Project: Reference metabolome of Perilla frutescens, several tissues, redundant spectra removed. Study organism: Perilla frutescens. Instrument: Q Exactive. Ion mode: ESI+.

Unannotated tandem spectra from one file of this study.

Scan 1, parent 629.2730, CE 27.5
质荷比 | 相对强度
:-: | :-:
629.274 | 1.000
89.060 | 0.019
67.055 | 0.013
133.087 | 0.013
81.071 | 0.010
69.071 | 0.007
530.170 | 0.007
93.070 | 0.006
101.028 | 0.006
148.851 | 0.006
177.876 | 0.006
276.916 | 0.006
373.977 | 0.006
52.056 | 0.005

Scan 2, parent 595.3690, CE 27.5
质荷比 | 相对强度
:-: | :-:
148.076 | 1.000
81.071 | 0.701
460.185 | 0.577
172.040 | 0.551
95.086 | 0.541
138.055 | 0.491
109.101 | 0.482
136.076 | 0.470
69.071 | 0.449
137.133 | 0.448
85.029 | 0.429
325.119 | 0.427
149.080 | 0.389
120.081 | 0.382

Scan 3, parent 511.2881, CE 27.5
质荷比 | 相对强度
:-: | :-:
511.288 | 1.000
203.053 | 0.009

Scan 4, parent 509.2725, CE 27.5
质荷比 | 相对强度
:-: | :-:
509.272 | 1.000
67.055 | 0.006
203.181 | 0.006
81.071 | 0.005
157.102 | 0.005

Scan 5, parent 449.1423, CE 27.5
质荷比 | 相对强度
:-: | :-:
449.142 | 1.000
167.070 | 0.051
86.097 | 0.050
85.029 | 0.042
70.066 | 0.037
317.089 | 0.037
314.905 | 0.036
71.050 | 0.034
287.053 | 0.034
97.029 | 0.031
237.029 | 0.031
426.280 | 0.030
130.050 | 0.027
390.801 | 0.027

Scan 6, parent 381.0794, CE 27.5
质荷比 | 相对强度
:-: | :-:
381.079 | 1.000
212.263 | 0.055
199.052 | 0.051
157.063 | 0.050

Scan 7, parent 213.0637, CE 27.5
质荷比 | 相对强度
:-: | :-:
85.029 | 1.000
73.029 | 0.722
116.986 | 0.685
97.029 | 0.669
98.976 | 0.650
56.966 | 0.606
71.093 | 0.586
189.007 | 0.486
161.030 | 0.467
84.081 | 0.456
173.029 | 0.445
119.019 | 0.424
128.022 | 0.420
85.085 | 0.419
